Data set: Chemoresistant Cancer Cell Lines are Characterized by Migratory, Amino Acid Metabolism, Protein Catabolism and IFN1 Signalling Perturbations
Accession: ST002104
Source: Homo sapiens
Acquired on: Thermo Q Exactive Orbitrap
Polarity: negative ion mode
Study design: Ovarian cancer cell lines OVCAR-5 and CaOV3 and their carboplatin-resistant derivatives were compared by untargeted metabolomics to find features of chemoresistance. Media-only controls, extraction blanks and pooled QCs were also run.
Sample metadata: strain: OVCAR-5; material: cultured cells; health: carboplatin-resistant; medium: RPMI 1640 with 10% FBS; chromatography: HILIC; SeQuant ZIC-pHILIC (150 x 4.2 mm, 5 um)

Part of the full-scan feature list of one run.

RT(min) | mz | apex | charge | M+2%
6.86 | 632.3685 | 2.6e5 | - | -
6.88 | 210.8820 | 2.3e6 | - | -
6.88 | 390.7470 | 4.1e5 | - | -
6.89 | 486.6448 | 1.5e6 | - | -
6.89 | 650.4941 | 7.1e5 | - | -
6.89 | 743.4229 | 4.3e5 | - | -
6.89 | 474.6605 | 3.0e5 | - | -
6.89 | 717.4824 | 2.7e5 | - | -
6.91 | 494.5916 | 1.0e6 | - | -
6.91 | 203.1548 | 4.6e5 | - | -
6.91 | 171.1387 | 3.6e5 | - | -
6.91 | 201.1687 | 3.0e5 | - | -
6.91 | 568.5961 | 2.6e5 | - | -
6.91 | 672.4559 | 2.6e5 | - | -
6.91 | 180.0333 | 2.6e5 | - | -
6.91 | 543.5963 | 2.5e5 | - | -
6.92 | 293.1756 | 1.4e6 | 1 | -
6.92 | 180.8715 | 8.0e5 | - | -
6.92 | 143.1075 | 5.6e5 | - | -
6.92 | 481.6576 | 4.5e5 | - | -
6.92 | 666.5088 | 3.1e5 | - | -
6.92 | 549.2276 | 2.5e5 | - | -
6.94 | 301.7939 | 1.1e6 | - | -
6.94 | 549.2702 | 6.8e5 | 1 | 55
6.94 | 392.7244 | 6.2e5 | - | -
6.94 | 308.7956 | 5.7e5 | - | -
6.94 | 739.4288 | 5.3e5 | - | -
6.94 | 386.7488 | 5.0e5 | - | -
6.94 | 493.6747 | 4.7e5 | - | -
6.94 | 265.1472 | 4.4e5 | - | -
6.94 | 319.7598 | 3.0e5 | - | -
6.94 | 491.6763 | 2.7e5 | - | -
6.94 | 152.0713 | 2.5e5 | - | -
6.95 | 154.0870 | 8.9e5 | - | -
6.95 | 310.7945 | 6.5e5 | - | -
6.95 | 303.7915 | 5.1e5 | - | -
6.95 | 402.7441 | 4.9e5 | - | -
6.95 | 388.7257 | 4.7e5 | - | -
6.95 | 132.9292 | 3.9e5 | - | -
6.95 | 552.5967 | 3.6e5 | - | -
6.95 | 91.0219 | 3.2e5 | - | -
6.95 | 135.9707 | 3.0e5 | - | -
6.95 | 513.8297 | 2.4e5 | - | -
6.97 | 315.8093 | 1.0e6 | - | -
6.97 | 404.7421 | 9.9e5 | - | -
6.97 | 385.2338 | 9.6e5 | 1 | -
6.97 | 390.7259 | 9.3e5 | - | -
6.97 | 299.7957 | 9.1e5 | - | -
6.97 | 238.1082 | 8.5e5 | - | -
6.97 | 219.8628 | 8.1e5 | - | -
6.97 | 741.4243 | 5.4e5 | - | -
6.97 | 228.8291 | 4.5e5 | - | -
6.97 | 210.8632 | 4.4e5 | - | -
6.97 | 587.2003 | 4.4e5 | - | -
6.97 | 775.4389 | 3.9e5 | 1 | -
6.97 | 312.7926 | 3.5e5 | - | -
6.97 | 473.3101 | 3.5e5 | - | -
6.97 | 757.4346 | 3.3e5 | - | -
6.97 | 483.6570 | 3.0e5 | - | -
6.97 | 487.3046 | 2.9e5 | - | -
6.97 | 181.9913 | 2.8e5 | - | -
6.97 | 570.5925 | 2.6e5 | - | -
6.97 | 477.6579 | 2.4e5 | - | -
6.98 | 297.8163 | 1.2e6 | - | -
6.98 | 391.2845 | 9.6e5 | - | -
6.98 | 178.8734 | 9.0e5 | - | -
6.98 | 130.9308 | 8.1e5 | - | -
6.98 | 406.7398 | 7.5e5 | - | -
6.98 | 171.1024 | 7.1e5 | - | -
6.98 | 221.8612 | 7.1e5 | - | -
6.98 | 388.7488 | 6.9e5 | - | -
6.98 | 407.6561 | 6.9e5 | - | -
6.98 | 579.5749 | 5.6e5 | - | -
6.98 | 317.8073 | 5.2e5 | - | -
6.98 | 212.8615 | 3.8e5 | - | -
6.98 | 235.1698 | 3.6e5 | - | -
6.98 | 668.5086 | 2.9e5 | - | -
6.98 | 584.6053 | 2.7e5 | - | -
6.98 | 225.0767 | 2.7e5 | - | -
6.98 | 221.1543 | 2.6e5 | - | -
6.98 | 321.7576 | 2.6e5 | - | -
6.98 | 556.5927 | 2.5e5 | - | -
7.00 | 242.1864 | 1.7e6 | - | -
7.00 | 288.1558 | 1.2e6 | - | -
7.00 | 110.0245 | 7.4e5 | - | -
7.00 | 753.5110 | 6.2e5 | 1 | -
7.00 | 575.5780 | 5.5e5 | - | -
7.00 | 226.8769 | 5.3e5 | - | -
7.00 | 479.6575 | 4.7e5 | - | -
7.00 | 585.2026 | 4.0e5 | - | -
7.00 | 585.5222 | 2.9e5 | - | -
7.00 | 254.1031 | 2.8e5 | - | -
7.00 | 542.3449 | 2.6e5 | - | -
7.02 | 171.0660 | 2.4e6 | - | -
7.02 | 115.0762 | 1.7e6 | - | -
7.02 | 615.2375 | 1.1e6 | 1 | 83
7.02 | 127.0398 | 1.1e6 | - | -
7.02 | 527.3440 | 1.1e6 | - | -
7.02 | 241.0717 | 6.3e5 | - | -
7.02 | 224.8788 | 5.3e5 | - | -
7.02 | 287.1607 | 5.1e5 | - | -
7.02 | 965.6633 | 4.1e5 | - | -
7.02 | 230.8272 | 4.0e5 | - | -
7.03 | 101.0603 | 2.2e6 | - | -
7.03 | 414.9703 | 8.1e5 | - | -
7.03 | 157.0867 | 7.0e5 | - | -
7.03 | 656.4885 | 6.0e5 | - | -
7.03 | 281.0592 | 5.7e5 | - | -
7.03 | 597.3041 | 4.4e5 | - | -
7.03 | 823.3951 | 3.5e5 | - | -
7.03 | 670.4581 | 3.4e5 | - | -
7.03 | 369.7272 | 3.3e5 | - | -
7.03 | 145.0868 | 3.2e5 | - | -
7.03 | 648.4953 | 2.5e5 | - | -
7.03 | 569.5542 | 2.4e5 | - | -
7.05 | 650.1372 | 2.6e6 | - | -
7.05 | 241.1190 | 2.5e6 | - | -
7.05 | 376.0135 | 2.2e6 | - | -
7.05 | 579.2166 | 1.6e6 | - | -
7.05 | 206.0821 | 1.5e6 | - | -
7.05 | 155.0347 | 1.5e6 | - | -
7.05 | 237.1241 | 1.5e6 | - | -
7.05 | 220.0642 | 1.5e6 | - | -
7.05 | 279.0803 | 1.4e6 | - | -
7.05 | 165.0553 | 1.2e6 | - | -
7.05 | 149.0604 | 1.1e6 | - | -
7.05 | 241.9961 | 1.1e6 | - | -
7.05 | 105.0012 | 1.0e6 | - | -
7.05 | 151.0397 | 1.0e6 | - | -
7.05 | 236.0926 | 9.9e5 | - | -
7.05 | 203.0017 | 9.3e5 | - | -
7.05 | 463.6638 | 8.5e5 | - | -
7.05 | 378.0117 | 8.0e5 | - | -
7.05 | 159.1023 | 7.9e5 | - | -
7.05 | 135.0918 | 7.6e5 | - | -
7.05 | 233.1025 | 7.3e5 | - | -
7.05 | 213.0765 | 7.1e5 | - | -
7.05 | 187.0973 | 6.7e5 | - | -
7.05 | 199.0609 | 6.7e5 | - | -
7.05 | 185.0814 | 6.0e5 | - | -
7.05 | 166.8964 | 6.0e5 | - | -
7.05 | 152.9850 | 5.9e5 | - | -
7.05 | 479.6303 | 5.7e5 | - | -
7.05 | 173.1177 | 5.5e5 | - | -
7.05 | 142.0997 | 5.5e5 | - | -
7.05 | 189.1130 | 5.3e5 | - | -
7.05 | 375.0296 | 5.0e5 | - | -
7.05 | 226.0174 | 4.9e5 | - | -
7.05 | 201.1131 | 4.7e5 | - | -
7.05 | 169.0868 | 4.2e5 | - | -
7.05 | 385.7315 | 4.2e5 | - | -
7.05 | 570.5608 | 4.0e5 | - | -
7.05 | 173.0813 | 3.0e5 | - | -
7.06 | 513.1538 | 2.7e6 | - | -
7.06 | 283.8006 | 2.5e6 | - | -
7.06 | 392.6974 | 2.4e6 | - | -
7.06 | 145.9915 | 2.3e6 | - | -
7.06 | 169.9914 | 2.3e6 | - | -
7.06 | 205.8660 | 2.1e6 | - | -
7.06 | 394.6953 | 2.1e6 | - | -
7.06 | 294.7979 | 1.9e6 | - | -
7.06 | 174.0226 | 1.8e6 | - | -
7.06 | 374.7313 | 1.7e6 | - | -
7.06 | 287.7971 | 1.6e6 | - | -
7.06 | 376.1325 | 1.5e6 | 1 | -
7.06 | 328.1515 | 1.4e6 | - | -
7.06 | 198.8645 | 1.4e6 | - | -
7.06 | 390.6993 | 1.3e6 | - | -
7.06 | 376.7294 | 1.2e6 | - | -
7.06 | 483.6273 | 1.2e6 | - | -
7.06 | 292.8001 | 1.1e6 | - | -
7.06 | 307.7607 | 1.1e6 | - | -
7.06 | 481.6297 | 1.1e6 | - | -
7.06 | 128.9327 | 1.1e6 | - | -
7.06 | 144.0663 | 1.1e6 | - | -
7.06 | 372.7332 | 1.0e6 | - | -
7.06 | 383.7330 | 9.9e5 | - | -
7.06 | 184.0084 | 9.8e5 | - | -
7.06 | 156.0663 | 8.4e5 | - | -
7.06 | 296.7965 | 8.1e5 | - | -
7.06 | 143.0710 | 7.7e5 | - | -
7.06 | 227.5499 | 7.6e5 | - | -
7.06 | 423.1223 | 7.6e5 | - | -
7.06 | 396.6932 | 7.5e5 | - | -
7.06 | 485.6257 | 7.3e5 | - | -
7.06 | 150.0350 | 7.2e5 | - | -
7.06 | 218.0479 | 7.0e5 | - | -
7.06 | 193.0066 | 6.9e5 | - | -
7.06 | 173.0449 | 6.8e5 | - | -
7.06 | 185.0454 | 6.1e5 | - | -
7.06 | 207.8651 | 6.1e5 | - | -
7.06 | 572.5595 | 5.9e5 | - | -
7.06 | 142.0506 | 5.2e5 | - | -
7.06 | 378.7279 | 5.0e5 | - | -
7.06 | 467.6598 | 4.7e5 | - | -
7.06 | 258.5112 | 4.6e5 | - | -
7.06 | 218.8278 | 4.4e5 | - | -
7.06 | 574.5584 | 4.3e5 | - | -
7.06 | 184.0612 | 3.6e5 | - | -
7.06 | 92.0675 | 2.7e5 | - | -
